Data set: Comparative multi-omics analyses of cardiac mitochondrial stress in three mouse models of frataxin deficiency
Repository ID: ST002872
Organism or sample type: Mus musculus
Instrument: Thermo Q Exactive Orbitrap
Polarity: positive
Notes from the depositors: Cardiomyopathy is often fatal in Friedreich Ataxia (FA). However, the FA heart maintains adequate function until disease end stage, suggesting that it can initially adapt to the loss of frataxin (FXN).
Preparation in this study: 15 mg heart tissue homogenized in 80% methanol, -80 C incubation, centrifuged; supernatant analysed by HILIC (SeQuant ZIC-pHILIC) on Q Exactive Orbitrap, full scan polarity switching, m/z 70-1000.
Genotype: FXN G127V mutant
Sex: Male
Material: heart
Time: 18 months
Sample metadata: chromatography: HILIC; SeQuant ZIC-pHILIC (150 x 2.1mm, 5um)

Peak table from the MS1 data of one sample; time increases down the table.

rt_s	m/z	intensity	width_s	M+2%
721	173.129	2.9e4	343	-
721	284.197	2.9e4	14	-
722	242.079	2.7e5	11	-
722	176.092	1.4e5	40	-
722	218.079	1.1e5	10	-
722	296.038	6.7e4	18	-
722	320.074	5.7e4	10	-
722	390.962	5.6e4	9	-
722	276.084	5.4e4	10	-
722	248.053	4.8e4	11	-
722	155.010	4.3e4	14	-
722	210.977	4.0e4	11	-
722	162.066	3.1e4	20	-
722	356.087	3.1e4	8	-
722	748.992	2.8e4	8	-
722	210.113	2.4e4	19	-
724	214.047	2.5e5	23	-
724	253.008	2.5e5	10	-
724	336.022	2.3e5	10	-
724	247.094	2.3e5	17	-
724	561.014	1.7e5	13	-
724	164.008	1.3e5	15	-
724	220.082	1.3e5	13	-
724	283.046	1.3e5	9	-
724	517.049	1.1e5	10	-
724	539.032	1.1e5	11	-
724	284.053	1.0e5	15	-
724	486.054	9.9e4	10	-
724	327.045	9.6e4	9	-
724	302.064	9.6e4	15	-
724	554.996	9.0e4	13	-
724	367.004	8.8e4	14	-
724	116.011	8.6e4	14	-
724	530.019	5.9e4	11	-
724	447.005	5.2e4	13	-
724	277.043	4.7e4	17	-
724	619.019	4.6e4	11	-
724	711.035	4.4e4	9	-
724	327.024	4.2e4	9	-
724	566.042	4.1e4	6	-
724	372.046	4.1e4	8	-
724	733.025	4.0e4	9	-
724	174.076	3.9e4	97	-
724	455.059	3.7e4	5	-
724	597.038	3.6e4	9	-
724	353.020	3.5e4	9	-
724	176.067	3.4e4	9	-
724	368.980	3.3e4	9	-
724	353.114	3.2e4	6	-
724	680.048	2.8e4	5	-
724	84.057	2.7e4	23	-
724	270.998	2.7e4	8	-
724	524.000	2.4e4	5	-
724	304.162	2.3e4	13	-
725	191.066	1.5e5	14	-
725	425.022	1.4e5	13	-
725	508.037	1.3e5	11	-
725	235.093	7.4e4	11	-
725	205.035	7.0e4	11	-
725	337.080	6.6e4	11	-
725	335.135	6.1e4	14	-
725	277.140	5.3e4	10	-
725	727.010	4.9e4	10	-
725	582.061	4.8e4	10	-
725	324.046	4.3e4	22	-
725	394.027	4.0e4	9	-
725	406.091	4.0e4	14	-
725	305.063	3.8e4	6	-
725	508.171	3.0e4	10	-
725	544.059	2.4e4	5	-
726	255.065	9.7e4	13	-
726	298.036	5.1e4	15	-
726	310.096	3.0e4	10	-
726	358.004	3.0e4	14	-
726	250.093	2.5e4	13	-
727	324.129	1.3e5	13	-
727	450.128	1.2e5	14	-
727	257.000	7.5e4	18	-
727	231.027	7.2e4	15	-
727	267.024	6.3e4	10	-
727	184.028	5.5e4	15	-
727	251.994	4.7e4	18	-
727	209.021	4.6e4	10	-
727	339.070	3.7e4	12	-
727	191.011	3.4e4	10	-
727	236.017	2.4e4	11	-
729	166.052	7.0e4	32	-
729	89.071	5.9e4	378	-
729	223.075	4.5e4	17	-
729	497.057	4.0e4	12	-
729	312.016	3.8e4	15	-
729	274.103	3.7e4	10	-
729	134.060	2.3e4	14	-
730	176.055	7.5e4	12	-
730	464.044	5.4e4	9	-
730	578.054	4.7e4	5	-
730	261.120	4.1e4	15	-
730	186.113	2.3e4	21	-
731	353.062	2.7e5	14	-
731	334.090	4.7e4	14	-
